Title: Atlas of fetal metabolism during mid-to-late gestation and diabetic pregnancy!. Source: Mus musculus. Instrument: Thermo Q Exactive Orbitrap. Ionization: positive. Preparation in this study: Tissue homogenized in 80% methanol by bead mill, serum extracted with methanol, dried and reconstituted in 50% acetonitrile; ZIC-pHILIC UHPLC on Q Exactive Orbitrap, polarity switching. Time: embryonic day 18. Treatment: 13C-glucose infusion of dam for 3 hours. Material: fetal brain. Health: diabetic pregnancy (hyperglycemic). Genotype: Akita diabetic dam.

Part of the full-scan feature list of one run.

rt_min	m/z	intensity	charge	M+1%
4.37	189.1134	2.7e4	-	-
4.37	168.0874	2.4e4	-	-
4.37	164.0373	2.4e4	-	-
4.37	601.3327	2.2e4	-	-
4.37	298.1850	2.2e4	-	-
4.37	293.1701	2.2e4	-	-
4.37	362.1199	1.8e4	-	-
4.37	299.1262	1.8e4	-	-
4.37	224.1277	1.3e4	-	-
4.43	137.0625	1.3e5	-	-
4.43	137.0289	1.2e5	-	-
4.43	268.1748	1.2e5	-	-
4.43	132.1407	1.2e5	-	-
4.43	137.0643	1.0e5	-	-
4.43	307.1506	8.1e4	-	-
4.43	344.1924	6.4e4	-	-
4.43	176.0916	4.1e4	-	-
4.43	204.2026	3.9e4	-	-
4.43	268.0246	3.2e4	-	-
4.43	144.1206	2.7e4	-	-
4.43	350.1437	2.6e4	-	-
4.43	144.0559	2.5e4	-	-
4.43	115.1120	2.0e4	-	-
4.43	364.1355	2.0e4	-	-
4.43	277.1987	1.8e4	-	-
4.43	231.1076	1.7e4	-	-
4.43	290.2683	1.7e4	-	-
4.48	137.0029	1.2e5	-	-
4.48	132.0948	1.1e5	-	-
4.48	204.0464	9.6e4	-	-
4.48	137.0401	9.3e4	-	-
4.48	273.0837	9.2e4	-	-
4.48	269.1368	5.6e4	-	-
4.48	200.1757	5.1e4	-	-
4.48	137.0388	4.6e4	-	-
4.48	173.1283	4.0e4	-	-
4.48	137.0244	3.3e4	-	-
4.48	188.0916	2.8e4	-	-
4.48	174.0548	2.3e4	-	-
4.48	370.1145	2.1e4	-	-
4.48	119.0353	2.0e4	-	-
4.48	325.1426	1.4e4	-	-
4.48	235.1690	1.3e4	-	-
4.53	231.0736	1.4e5	-	-
4.53	132.0811	1.4e5	-	-
4.53	192.0653	1.1e5	-	-
4.53	345.1298	1.1e5	1	19
4.53	137.0869	6.9e4	-	-
4.53	217.0680	4.7e4	-	-
4.53	212.1741	4.6e4	-	-
4.53	136.0756	4.2e4	-	-
4.53	204.0853	3.5e4	-	-
4.53	311.0394	2.8e4	-	-
4.53	221.0916	2.1e4	-	-
4.53	275.1595	2.0e4	-	-
4.53	168.0765	2.0e4	-	-
4.53	225.1453	1.5e4	-	-
4.53	185.1535	1.3e4	-	-
4.53	167.1061	1.2e4	-	-
4.59	76.0763	1.7e5	-	-
4.59	132.1220	1.3e5	-	-
4.59	204.0435	1.2e5	-	-
4.59	197.0779	6.3e4	-	-
4.59	197.1130	5.0e4	-	-
4.59	300.1202	4.8e4	-	-
4.59	204.1103	4.7e4	-	-
4.59	85.0282	4.5e4	-	-
4.59	205.1205	4.3e4	-	-
4.59	132.0781	4.0e4	-	-
4.59	204.1504	3.9e4	-	-
4.59	145.0493	3.5e4	-	-
4.59	420.1789	3.5e4	-	-
4.59	233.1127	3.1e4	-	-
4.59	184.0595	2.7e4	-	-
4.59	100.1124	2.5e4	-	-
4.59	175.9986	2.3e4	-	-
4.59	307.0927	2.1e4	-	-
4.59	144.1472	2.0e4	-	-
4.59	121.0367	2.0e4	-	-
4.59	206.0497	1.9e4	-	-
4.59	416.2049	1.9e4	-	-
4.59	618.3906	1.6e4	-	-
4.59	409.0670	1.5e4	-	-
4.64	241.0789	2.0e5	1	19
4.64	132.1100	6.5e4	-	-
4.64	198.0871	6.0e4	-	-
4.64	267.1334	4.9e4	-	-
4.64	102.0665	4.7e4	-	-
4.64	514.3114	4.6e4	-	-
4.64	257.0529	3.3e4	-	-
4.64	122.0691	3.2e4	-	-
4.64	377.1171	3.0e4	-	-
4.64	133.0793	2.1e4	-	-
4.64	152.0703	1.8e4	-	-
4.64	247.0474	1.5e4	-	-
4.64	342.1691	1.5e4	-	-
4.64	232.1286	1.3e4	-	-
4.69	222.1072	1.5e5	1	16
4.69	176.0655	4.9e4	-	-
4.69	204.1355	4.6e4	-	-
4.69	201.1959	4.3e4	-	-
4.69	165.0860	3.6e4	-	-
4.69	118.0686	3.4e4	-	-
4.69	121.1074	2.5e4	-	-
4.69	268.2577	2.4e4	-	-
4.69	416.2593	2.4e4	-	-
4.69	146.1650	2.0e4	-	-
4.69	444.2692	2.0e4	-	-
4.69	422.1830	1.8e4	-	-
4.69	387.1525	1.5e4	-	-
4.75	133.0991	1.7e5	-	-
4.75	204.1999	1.5e5	1	12
4.75	118.0534	1.5e5	-	-
4.75	350.1913	1.5e5	1	32
4.75	204.1328	1.3e5	-	-
4.75	204.0898	1.2e5	1	12
4.75	204.1148	9.6e4	-	-
4.75	137.0882	7.7e4	-	-
4.75	263.1959	6.9e4	-	-
4.75	324.1282	4.4e4	-	-
4.75	190.0820	4.2e4	-	-
4.75	186.1122	4.2e4	-	-
4.75	244.0890	4.0e4	-	-
4.75	413.1404	3.8e4	-	-
4.75	455.2224	3.7e4	-	-
4.75	202.1184	3.2e4	-	-
4.75	353.2013	2.9e4	-	-
4.75	161.0919	2.8e4	-	-
4.75	342.3105	2.5e4	-	-
4.75	413.3727	2.5e4	-	-
4.75	326.1803	2.3e4	-	-
4.75	154.0835	2.3e4	-	-
4.75	97.9917	1.8e4	-	-
4.75	394.1883	1.7e4	-	-
4.75	192.0322	1.5e4	-	-
4.75	83.0609	1.3e4	-	-
4.80	130.0499	1.5e5	1	14
4.80	204.1526	1.1e5	1	14
4.80	150.0767	7.4e4	-	-
4.80	210.0789	3.9e4	-	-
4.80	280.1384	3.5e4	-	-
4.80	346.1099	3.4e4	-	-
4.80	184.0603	3.1e4	-	-
4.80	193.1544	2.9e4	-	-
4.80	405.1571	2.4e4	-	-
4.80	302.2067	2.4e4	-	-
4.80	176.1392	2.3e4	-	-
4.80	234.9821	2.3e4	-	-
4.85	119.0835	1.3e5	-	-
4.85	132.1116	1.1e5	-	-
4.85	132.0903	9.5e4	-	-
4.85	204.0469	7.9e4	-	-
4.85	164.0916	5.8e4	-	-
4.85	427.1076	4.8e4	-	-
4.85	118.0503	4.3e4	-	-
4.85	191.1024	3.3e4	-	-
4.85	204.1025	3.2e4	-	-
4.85	204.1410	3.1e4	-	-
4.85	217.0636	2.6e4	-	-
4.85	312.1102	2.5e4	-	-
4.85	86.0759	1.7e4	-	-
4.90	150.0373	1.9e5	-	-
4.90	150.0081	1.5e5	-	-
4.90	132.1135	1.0e5	-	-
4.90	320.1808	9.8e4	1	21
4.90	187.1075	7.9e4	-	-
4.90	172.0400	6.6e4	-	-
4.90	204.1977	5.7e4	-	-
4.90	150.0436	5.0e4	-	-
4.90	204.1451	4.0e4	-	-
4.90	368.1478	4.0e4	-	-
4.90	322.1602	2.9e4	-	-
4.90	439.1928	2.7e4	-	-
4.90	392.1474	2.5e4	-	-
4.90	345.1845	2.2e4	-	-
4.90	171.1164	2.2e4	-	-
4.90	137.0556	1.9e4	-	-
4.90	107.0705	1.8e4	-	-
4.90	292.1018	1.8e4	-	-
4.90	274.0918	1.6e4	-	-
4.90	248.1235	1.4e4	-	-
4.96	418.1382	1.9e5	1	16
4.96	118.1038	1.5e5	-	-
4.96	132.1226	1.1e5	-	-
4.96	150.0833	1.1e5	-	-
4.96	212.1268	9.3e4	-	-
4.96	132.0925	9.0e4	-	-
4.96	150.0708	8.9e4	-	-
4.96	150.0632	8.8e4	-	-
4.96	150.0457	8.8e4	-	-
4.96	212.0815	7.7e4	-	-
4.96	150.0350	7.4e4	-	-
4.96	194.0221	6.7e4	-	-
4.96	150.0313	5.2e4	-	-
4.96	338.1370	4.8e4	-	-
4.96	118.0969	4.8e4	-	-
4.96	212.1186	3.1e4	-	-
4.96	235.1646	2.7e4	-	-
4.96	196.0802	2.4e4	-	-
4.96	184.0637	2.1e4	-	-
4.96	270.0840	2.1e4	-	-
4.96	480.1747	1.9e4	-	-
5.01	150.0533	1.8e5	-	-
5.01	132.0868	1.4e5	-	-
5.01	341.1349	1.3e5	1	20
5.01	118.0939	1.2e5	-	-
5.01	118.0792	1.1e5	-	-
5.01	152.0622	1.0e5	-	-
5.01	151.0551	9.5e4	-	-
5.01	135.0275	9.1e4	-	-
5.01	132.1403	8.6e4	-	-
5.01	211.0686	8.2e4	-	-
5.01	102.0553	6.2e4	-	-
5.01	209.0685	4.7e4	-	-
5.01	495.1589	3.3e4	-	-
5.01	502.1568	3.0e4	-	-
5.01	559.1494	2.6e4	-	-
5.01	416.0270	2.3e4	-	-
5.01	228.0353	2.0e4	-	-
5.01	434.0374	1.9e4	-	-
5.06	150.0645	1.6e5	-	-
5.06	205.0180	7.5e4	-	-
5.06	249.0603	6.0e4	-	-
5.06	172.0601	5.5e4	-	-
5.06	212.0711	5.2e4	-	-
5.06	365.2062	2.6e4	-	-
5.06	123.1169	1.9e4	-	-
5.06	277.1986	1.6e4	-	-
5.06	74.0237	1.5e4	-	-
5.11	132.1428	1.6e5	-	-
5.11	150.0393	1.6e5	-	-
5.11	144.0806	1.5e5	-	-
5.11	213.1230	1.0e5	-	-
5.11	159.0914	9.8e4	-	-
5.11	212.1043	9.4e4	-	-
5.11	118.0655	7.3e4	-	-
5.11	170.0598	7.2e4	-	-
5.11	136.0426	7.0e4	-	-
5.11	354.1473	7.0e4	-	-
5.11	375.2016	6.2e4	-	-
5.11	308.1596	6.2e4	-	-
5.11	258.1079	6.2e4	-	-
5.11	206.0943	5.2e4	-	-
5.11	106.0500	4.0e4	-	-
5.11	227.1135	2.2e4	-	-
5.11	129.0660	2.1e4	-	-
5.11	159.0762	2.1e4	-	-
5.16	150.1062	1.8e5	-	-
5.16	150.0791	1.3e5	-	-
5.16	119.0162	6.9e4	-	-
5.16	205.1752	6.7e4	-	-
5.16	205.0867	6.5e4	-	-
5.16	423.1821	4.8e4	-	-
5.16	217.1180	4.7e4	-	-
5.16	205.0218	4.1e4	-	-
5.16	227.0634	4.1e4	-	-
5.16	443.2276	3.3e4	-	-
5.16	138.0977	3.1e4	-	-
5.16	336.1759	2.6e4	-	-
5.16	134.1587	2.2e4	-	-
5.16	456.1025	2.1e4	-	-
5.16	205.1372	1.6e4	-	-
5.16	188.0872	1.6e4	-	-
5.21	208.1905	1.6e5	1	13
5.21	372.1505	1.2e5	1	16
5.21	114.0551	1.2e5	-	-
5.21	116.1072	6.0e4	-	-
5.21	147.0763	5.6e4	-	-
5.21	205.1045	3.3e4	-	-
5.21	236.1124	2.7e4	-	-
5.21	354.1322	2.5e4	-	-
5.21	208.0814	2.4e4	-	-
5.21	188.0988	2.3e4	-	-
5.21	310.1752	1.8e4	-	-
5.26	205.0819	1.7e5	-	-
5.26	132.0655	1.1e5	-	-
5.26	245.1603	9.7e4	-	-
5.26	152.0471	9.2e4	-	-
5.26	512.1726	8.2e4	-	-
5.26	191.0548	8.1e4	-	-
5.26	212.1161	6.2e4	-	-
5.26	218.1132	5.8e4	-	-
5.26	199.0633	5.7e4	-	-
5.26	448.1818	5.4e4	-	-
5.26	428.0798	5.1e4	-	-
5.26	205.1177	4.7e4	-	-
5.26	138.0719	3.8e4	-	-
5.26	509.1150	3.6e4	-	-
5.26	205.0626	2.9e4	-	-
5.26	450.0948	2.7e4	-	-
5.26	491.1135	2.2e4	-	-
5.26	134.0761	2.0e4	-	-
5.26	198.1235	1.9e4	-	-
5.26	224.1277	1.3e4	-	-
5.31	212.0116	1.7e5	-	-
5.31	301.0108	7.4e4	-	-
5.31	483.1186	6.4e4	-	-
5.31	201.0416	6.0e4	-	-
5.31	261.1439	5.7e4	-	-
5.31	232.1175	4.8e4	-	-
5.31	410.1233	4.1e4	-	-
5.31	527.0518	3.8e4	-	-
5.31	261.0840	3.8e4	-	-
5.31	244.0751	3.6e4	-	-
5.31	212.0781	3.5e4	-	-
5.31	138.0114	3.3e4	-	-
5.31	217.0679	2.9e4	-	-
5.31	184.0717	2.8e4	-	-
5.31	512.0983	2.8e4	-	-
5.31	182.0480	2.5e4	-	-
5.31	261.1803	2.0e4	-	-
5.31	134.1008	2.0e4	-	-
5.31	238.1279	2.0e4	-	-
5.31	467.0417	1.7e4	-	-
5.31	175.1076	1.4e4	-	-
5.37	279.0291	1.6e5	-	-
5.37	371.1570	1.4e5	-	-
5.37	239.0077	1.3e5	-	-
5.37	212.1054	1.2e5	-	-
5.37	645.1059	1.2e5	-	-
5.37	445.0602	1.0e5	-	-
5.37	327.0072	7.2e4	-	-
5.37	245.0156	6.7e4	-	-
5.37	501.0554	6.1e4	-	-
5.37	232.0940	6.1e4	-	-
5.37	322.0518	6.0e4	-	-
5.37	119.0704	5.9e4	-	-
5.37	409.0822	5.3e4	-	-
5.37	509.0414	4.9e4	-	-
5.37	412.1393	4.4e4	-	-
5.37	382.0921	4.1e4	-	-
5.37	245.0895	4.0e4	-	-
5.37	631.1090	3.6e4	-	-
5.37	101.0601	3.6e4	-	-
5.37	138.0371	3.3e4	-	-
5.37	243.9923	3.2e4	-	-
5.37	82.9892	3.2e4	-	-
5.37	538.0947	3.1e4	-	-
5.37	639.0888	2.7e4	-	-
5.37	244.1175	2.4e4	-	-
5.37	634.1644	2.4e4	-	-
5.37	408.0871	2.4e4	-	-
5.37	452.1229	2.2e4	-	-
5.37	295.1282	2.1e4	-	-
5.37	452.3204	1.4e4	-	-
5.42	212.1263	1.8e5	-	-
5.42	224.1125	1.6e5	-	-
5.42	212.0841	1.4e5	-	-
5.42	212.0863	1.2e5	-	-
5.42	217.1543	8.7e4	-	-
5.42	212.1115	7.7e4	-	-
5.42	201.0816	7.4e4	-	-
5.42	201.0427	6.4e4	-	-
5.42	201.0192	6.3e4	-	-
5.42	431.0640	6.2e4	-	-
5.42	623.1227	5.8e4	-	-
5.42	466.1190	5.7e4	-	-
5.42	201.0601	4.2e4	-	-
5.42	188.1280	4.0e4	-	-
5.42	656.1475	3.9e4	-	-
5.42	439.0529	3.8e4	-	-
5.42	526.1612	3.5e4	-	-
5.42	215.1387	3.4e4	-	-
5.42	197.0583	3.3e4	-	-
5.42	287.0148	2.9e4	-	-
5.42	359.1839	2.8e4	-	-
5.42	653.0903	2.6e4	-	-
5.42	165.0309	2.6e4	-	-
5.42	461.0338	2.0e4	-	-
5.42	406.1810	1.7e4	-	-
5.47	118.0993	1.7e5	-	-
5.47	212.0590	1.6e5	-	-
5.47	222.0968	1.6e5	-	-
5.47	396.1077	1.4e5	-	-
5.47	212.1767	1.4e5	-	-
5.47	130.0678	1.1e5	1	18
5.47	422.1039	8.0e4	-	-
5.47	215.0939	7.7e4	-	-
5.47	201.1283	6.3e4	-	-
5.47	312.1647	5.2e4	-	-
5.47	529.2181	4.7e4	-	-
5.47	158.0446	4.7e4	-	-
5.47	212.1390	4.2e4	-	-
5.47	111.0555	3.5e4	-	-
5.47	667.0861	3.2e4	-	-
5.47	266.1232	2.9e4	-	-
5.47	518.1755	2.8e4	-	-
5.47	500.0810	2.8e4	-	-
5.47	186.0759	2.8e4	-	-
5.47	196.0966	2.7e4	-	-
5.47	244.1318	2.5e4	-	-
5.47	160.9663	2.1e4	-	-
5.47	195.1222	2.0e4	-	-
5.47	215.1024	1.7e4	-	-
5.52	130.1251	1.8e5	-	-
5.52	212.0616	1.7e5	-	-
5.52	204.0864	1.2e5	-	-
5.52	552.1579	6.7e4	-	-
5.52	292.1496	6.7e4	-	-
5.52	408.1077	6.5e4	-	-
